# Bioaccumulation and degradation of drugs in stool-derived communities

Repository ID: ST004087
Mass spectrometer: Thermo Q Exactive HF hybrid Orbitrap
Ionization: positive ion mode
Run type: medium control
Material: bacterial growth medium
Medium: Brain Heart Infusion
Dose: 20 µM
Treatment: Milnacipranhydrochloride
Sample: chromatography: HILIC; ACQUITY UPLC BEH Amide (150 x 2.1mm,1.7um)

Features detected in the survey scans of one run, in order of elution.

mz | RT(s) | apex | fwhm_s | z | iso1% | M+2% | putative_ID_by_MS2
144.9822 | 20 | 1.8e8 | 1 | 1 | 4 | 44 |
214.0898 | 20 | 1.2e8 | 1 | 1 | 10 | 4 |
113.9640 | 20 | 2.9e7 | 2 | 1 | 2 | 2 |
287.8890 | 20 | 2.8e7 | 2 | 1 | 7 | 8 |
103.9559 | 20 | 1.5e7 | 1 | - | - | - |
114.0916 | 20 | 1.3e7 | 1 | 1 | 6 | - |
121.9664 | 20 | 1.2e7 | 1 | - | - | - |
105.9541 | 20 | 6.0e6 | 1 | - | - | - |
123.9646 | 20 | 5.2e6 | 1 | - | - | - |
159.9693 | 21 | 2.1e7 | 2 | - | - | - |
305.8996 | 21 | 1.1e7 | 2 | 1 | 9 | 10 |
328.9156 | 21 | 1.8e7 | 3 | 1 | 11 | - |
163.1330 | 21 | 6.8e6 | 13 | 1 | 10 | - |
186.9811 | 21 | 6.3e6 | 6 | 1 | 4 | 13 |
139.9880 | 21 | 5.7e6 | 6 | - | - | - |
182.9852 | 21 | 1.1e8 | 7 | 1 | 5 | 15 |
180.9899 | 21 | 6.8e6 | 6 | 1 | 5 | 11 |
589.3973 | 22 | 6.3e6 | 2 | 1 | 37 | 9 | C33H57N4OS2+
385.2457 | 22 | 4.6e7 | 2 | 1 | 20 | 8 | C19H37N4S2+
138.9954 | 22 | 1.1e7 | 7 | - | - | - |
569.4062 | 23 | 9.8e6 | 2 | 1 | 37 | - |
351.2354 | 23 | 5.1e6 | 2 | 1 | 20 | - |
459.2408 | 24 | 5.1e6 | 2 | - | - | - |
132.1021 | 24 | 1.4e7 | 6 | - | - | - | C6H14NO2+
431.2094 | 24 | 6.8e6 | 2 | 1 | 25 | - |
222.1853 | 24 | 5.3e6 | 3 | 1 | 14 | - |
211.0867 | 24 | 5.0e6 | 2 | 1 | 16 | - | C13H11N2O+
432.2384 | 25 | 9.0e7 | 2 | 1 | 26 | 4 |
415.2117 | 25 | 3.9e7 | 2 | 1 | 24 | - |
137.1074 | 25 | 2.0e7 | 2 | 1 | 7 | - | C8H13N2+
460.2698 | 25 | 1.6e7 | 1 | 1 | 28 | - | C26H38NO6+
362.2903 | 25 | 9.2e6 | 2 | - | - | - |
390.3216 | 25 | 8.2e6 | 2 | - | - | - |
437.1936 | 25 | 7.7e6 | 1 | - | - | - |
199.1126 | 25 | 7.2e6 | 2 | - | - | - |
327.2531 | 25 | 5.2e6 | 2 | - | - | - |
109.0763 | 25 | 9.7e7 | 1 | 1 | 6 | - | C6H9N2+
123.0919 | 25 | 2.0e7 | 2 | 1 | 7 | - |
461.2948 | 25 | 1.2e7 | 1 | 1 | 27 | - |
84.0812 | 25 | 7.2e6 | 1 | - | - | - |
60.0449 | 25 | 6.9e6 | 2 | - | - | - |
193.1701 | 25 | 5.3e6 | 1 | - | - | - |
211.1442 | 26 | 1.2e8 | 1 | 1 | 12 | - |
197.1286 | 26 | 4.7e7 | 3 | 1 | 11 | - |
110.0203 | 26 | 2.9e7 | 2 | - | - | - |
328.9155 | 26 | 2.0e7 | 2 | 1 | 11 | 14 |
121.0684 | 26 | 1.9e7 | 2 | 1 | 4 | 5 | C5H13OS+
352.0956 | 26 | 1.3e7 | 2 | 1 | 17 | - |
102.1281 | 26 | 9.8e6 | 4 | 1 | 7 | - | C6H16N+
287.8889 | 26 | 9.0e6 | 2 | - | - | - |
345.0534 | 26 | 8.0e6 | 3 | 1 | 19 | - |
111.0919 | 26 | 7.8e6 | 2 | - | - | - |
265.0973 | 26 | 7.2e6 | 2 | 1 | 20 | - |
167.1180 | 26 | 6.4e6 | 3 | 1 | 13 | - |
180.1020 | 26 | 6.2e6 | 2 | 1 | 9 | - |
154.9903 | 26 | 5.0e6 | 6 | - | - | - |
245.1286 | 26 | 7.4e7 | 2 | 1 | 16 | - |
105.0372 | 26 | 8.4e6 | 3 | - | - | - |
229.1006 | 27 | 2.6e7 | 3 | 1 | 10 | 4 | C10H17N2O2S+
156.1020 | 27 | 8.2e6 | 6 | 1 | 11 | - | C8H14NO2+
144.0479 | 27 | 7.5e6 | 5 | - | - | - |
284.1394 | 27 | 5.4e6 | 2 | - | - | - |
152.0707 | 27 | 1.0e7 | 3 | 1 | 6 | - | C8H10NO2+
329.0254 | 27 | 5.1e6 | 4 | 1 | 12 | - |
196.1697 | 27 | 2.1e7 | 118 | - | - | - | C12H22NO+
132.1021 | 27 | 1.8e7 | 10 | 1 | 7 | - | C6H14NO2+
165.1023 | 27 | 1.5e7 | 3 | 1 | 9 | - | C9H13N2O+
153.1023 | 27 | 1.4e7 | 6 | 1 | 8 | - | C8H13N2O+
338.0799 | 27 | 7.2e6 | 5 | 1 | 14 | - |
142.0864 | 28 | 1.0e7 | 7 | 1 | 7 | - |
86.0969 | 28 | 5.1e6 | 13 | 1 | 7 | - |
241.1548 | 30 | 1.2e7 | 4 | 1 | 13 | - | C12H21N2O3+
125.0711 | 30 | 5.3e6 | 9 | - | - | - | C6H9N2O+
202.1439 | 31 | 7.8e6 | 2 | 1 | 9 | - | C10H20NO3+
93.0372 | 31 | 1.3e7 | 2 | 1 | 3 | 5 |
110.0203 | 31 | 9.0e6 | 6 | - | - | - |
139.0867 | 32 | 3.8e7 | 5 | 1 | 7 | - | C7H11N2O+
195.1129 | 32 | 1.4e7 | 4 | 1 | 10 | - | C10H15N2O2+
227.1391 | 32 | 1.0e7 | 4 | 1 | 11 | - | C11H19N2O3+
79.0216 | 32 | 6.9e6 | 2 | - | - | - |
309.0870 | 32 | 5.6e6 | 2 | 1 | 22 | - |
98.5124 | 32 | 5.6e6 | 3 | - | - | - |
430.2009 | 32 | 1.4e7 | 2 | 1 | 22 | 4 | C19H32N3O6S+
181.0972 | 32 | 5.7e6 | 4 | 1 | 9 | - |
86.0605 | 32 | 2.2e7 | 3 | 1 | 6 | - |
114.0552 | 32 | 7.7e6 | 3 | - | - | - | C5H8NO2+
100.0760 | 33 | 1.1e8 | 4 | 1 | 5 | - |
118.0865 | 33 | 8.7e6 | 23 | 1 | 6 | - |
81.0174 | 33 | 4.9e7 | 1 | - | - | - |
219.9727 | 33 | 4.4e7 | 3 | - | - | - |
80.0249 | 33 | 1.8e7 | 1 | - | - | - |
261.1235 | 33 | 1.4e7 | 2 | 1 | 13 | - | cyclo(tyrosyl-prolyl), C14H16N2O3 [M+H]+
361.0484 | 33 | 5.4e6 | 2 | 1 | 22 | - |
178.9461 | 34 | 1.6e7 | 3 | - | - | - |
81.0255 | 34 | 6.3e6 | 1 | - | - | - |
81.0258 | 34 | 1.1e7 | 1 | - | - | - |
79.0216 | 35 | 5.1e9 | 3 | - | - | - |
254.9647 | 35 | 5.0e6 | 4 | - | - | - |
256.9600 | 35 | 6.1e7 | 6 | 1 | 6 | - |
144.9879 | 35 | 1.9e7 | 4 | - | - | - |
120.0480 | 35 | 1.2e7 | 8 | - | - | - |
82.0208 | 35 | 9.1e6 | 7 | - | - | - |
81.0258 | 36 | 1.6e7 | 6 | - | - | - |
158.0347 | 36 | 1.1e7 | 6 | - | - | - |
80.0211 | 36 | 4.9e7 | 7 | - | - | - |
61.0112 | 36 | 2.2e7 | 8 | - | - | - |
101.0035 | 36 | 5.9e6 | 4 | - | - | - |
157.0352 | 36 | 8.0e8 | 6 | 1 | 5 | 9 | C4H13O2S2+
63.9983 | 36 | 2.7e7 | 7 | - | - | - |
79.0216 | 37 | 5.4e9 | 3 | 1 | 3 | 6 |
123.0555 | 38 | 9.1e7 | 4 | 1 | 6 | - | Nicotinamide, C6H6N2O [M+H]+
183.1129 | 39 | 6.4e6 | 7 | - | - | - | C9H15N2O2+
273.9501 | 39 | 5.1e6 | 4 | - | - | - |
79.0216 | 40 | 4.1e9 | 3 | - | - | - |
110.0603 | 40 | 3.2e7 | 9 | 1 | 8 | - | C6H8NO+
81.0175 | 40 | 1.7e8 | 2 | - | - | - |
261.1235 | 41 | 2.3e7 | 3 | 1 | 15 | - | cyclo(tyrosyl-prolyl), C14H16N2O3 [M+H]+
80.0250 | 41 | 8.8e7 | 4 | - | - | - |
199.1078 | 41 | 9.8e6 | 4 | - | - | - |
167.0816 | 41 | 5.5e6 | 4 | 1 | 15 | - | C8H11N2O2+
81.0175 | 42 | 1.3e8 | 2 | - | - | - |
79.0092 | 42 | 1.4e7 | 2 | - | - | - |
126.0551 | 42 | 9.8e6 | 5 | 1 | 8 | - | C6H8NO2+
79.0350 | 42 | 1.2e7 | 2 | - | - | - |
218.1387 | 42 | 5.3e6 | 5 | - | - | - | C10H20NO4+
146.0812 | 42 | 1.9e7 | 1 | - | - | - | C6H12NO3+
169.0972 | 42 | 8.0e6 | 5 | - | - | - | C8H13N2O2+
86.0605 | 43 | 3.2e7 | 3 | 1 | 6 | - |
155.0816 | 43 | 8.0e6 | 4 | 1 | 10 | - |
81.0175 | 43 | 6.1e7 | 4 | - | - | - |
80.0250 | 43 | 2.5e7 | 2 | - | - | - |
173.1286 | 43 | 5.3e6 | 7 | - | - | - | N-(4-acetamidobutyl)acetamide, C8H16N2O2 [M+H]+
193.1701 | 45 | 7.6e6 | 6 | 1 | 17 | - | C12H21N2+
144.9822 | 45 | 6.5e6 | 35 | - | - | - |
98.0604 | 46 | 6.6e6 | 4 | 1 | 7 | - |
182.1289 | 46 | 5.8e6 | 8 | - | - | - | C9H16N3O+
182.9852 | 47 | 2.7e7 | 15 | 1 | 5 | - |
179.1544 | 47 | 1.4e7 | 6 | 1 | 13 | - |
314.2075 | 47 | 1.1e7 | 7 | 1 | 16 | - |
140.0707 | 48 | 9.9e6 | 8 | 1 | 9 | - | C7H10NO2+
213.1387 | 49 | 8.5e6 | 6 | 1 | 13 | - | C14H17N2+
165.1387 | 49 | 2.8e7 | 6 | 1 | 10 | - | C10H17N2+
141.9587 | 49 | 7.1e6 | 15 | - | - | - |
191.1543 | 50 | 1.1e7 | 4 | 1 | 13 | - | C12H19N2+
293.1133 | 50 | 8.7e6 | 4 | - | - | - |
199.1230 | 51 | 1.1e7 | 6 | 1 | 14 | - | C13H15N2+
185.0922 | 51 | 7.6e6 | 5 | 1 | 9 | - |
157.0973 | 51 | 6.6e6 | 5 | 1 | 8 | - | C7H13N2O2+
250.1163 | 52 | 7.7e6 | 4 | 1 | 11 | - |
298.0969 | 52 | 9.6e7 | 6 | 1 | 11 | 5 | 5'-methylthioadenosine, C11H15N5O3S [M+H]+
151.1230 | 52 | 3.2e7 | 4 | 1 | 10 | - | C9H15N2+
228.1344 | 52 | 6.6e7 | 6 | 1 | 10 | - | C10H18N3O3+
211.1078 | 52 | 1.4e7 | 5 | 1 | 10 | 1 | C10H15N2O3+
151.1230 | 54 | 3.3e7 | 3 | - | - | - | C9H15N2+
213.1234 | 54 | 6.2e6 | 10 | - | - | - | C10H17N2O3+
88.1125 | 54 | 5.5e6 | 3 | - | - | - |
79.0217 | 54 | 9.1e7 | 6 | - | - | - |
243.1341 | 55 | 1.1e7 | 6 | 1 | 13 | - | C11H19N2O4+
185.1074 | 55 | 1.1e7 | 6 | 1 | 12 | - | C12H13N2+
262.1187 | 55 | 6.9e6 | 7 | 1 | 16 | - | C13H16N3O3+
186.0761 | 56 | 6.6e6 | 6 | - | - | - | C8H12NO4+
220.1180 | 57 | 6.9e7 | 4 | 1 | 10 | 1 | pantothenic acid, C9H17NO5 [M+H]+
225.1234 | 57 | 1.4e7 | 9 | 1 | 12 | - | C11H17N2O3+
102.1280 | 57 | 1.0e7 | 8 | - | - | - | C6H16N+
118.0865 | 57 | 7.0e6 | 16 | - | - | - |
88.1125 | 57 | 5.7e6 | 3 | - | - | - |
74.0969 | 57 | 5.5e6 | 6 | - | - | - |
61.0402 | 57 | 5.1e6 | 5 | - | - | - |
183.0916 | 57 | 7.4e6 | 3 | - | - | - |
242.1499 | 59 | 7.3e7 | 10 | 1 | 8 | 2 |
199.1078 | 59 | 3.6e7 | 7 | 1 | 10 | 1 | C9H15N2O3+
411.2603 | 59 | 2.1e7 | 10 | 1 | 19 | - | C20H35N4O5+
264.1319 | 59 | 1.3e7 | 10 | 1 | 12 | - |
118.0865 | 59 | 6.6e6 | 16 | - | - | - |
247.1805 | 60 | 8.4e8 | 11 | 1 | 17 | 1 |
230.1540 | 60 | 1.2e8 | 11 | 1 | 16 | - | C15H20NO+
132.1020 | 60 | 2.1e7 | 19 | 1 | 7 | - | C6H14NO2+
175.1078 | 60 | 1.1e7 | 6 | - | - | - |
61.7950 | 60 | 9.5e6 | 2 | - | - | - |
86.0968 | 60 | 6.9e6 | 12 | 1 | 7 | - | C5H12N+
255.0064 | 60 | 5.1e6 | 6 | 1 | 12 | 10 |
61.7944 | 60 | 9.3e6 | 5 | - | - | - |
185.0921 | 61 | 1.1e7 | 8 | - | - | - |
102.1280 | 61 | 1.0e7 | 2 | - | - | - | C6H16N+
79.0217 | 62 | 5.4e7 | 8 | - | - | - |
124.0395 | 62 | 3.4e7 | 5 | 1 | 7 | - | C6H6NO2+
276.1343 | 62 | 7.2e6 | 8 | - | - | - | C14H18N3O3+
132.1020 | 63 | 1.6e7 | 3 | - | - | - |
214.1186 | 63 | 1.2e7 | 6 | 1 | 10 | - | C9H16N3O3+
215.1390 | 63 | 5.1e6 | 9 | 1 | 12 | 10 |
330.2024 | 63 | 1.2e7 | 12 | - | - | - | C15H28N3O5+
427.2553 | 63 | 9.4e6 | 8 | 1 | 21 | 3 | C20H35N4O6+
102.1280 | 64 | 1.1e7 | 3 | 1 | 8 | - | C6H16N+
140.0819 | 64 | 7.3e6 | 7 | 1 | 8 | - | C6H10N3O+
227.1027 | 65 | 4.2e7 | 4 | 1 | 11 | 1 |
209.0921 | 65 | 8.0e6 | 9 | 1 | 10 | - | C10H13N2O3+
150.0775 | 65 | 6.3e6 | 7 | 1 | 9 | - |
246.0907 | 65 | 5.3e6 | 6 | - | - | - | C9H16N3O3S+
124.0871 | 67 | 8.1e6 | 12 | - | - | - | C6H10N3+
247.1957 | 67 | 5.9e6 | 11 | 1 | 15 | - |
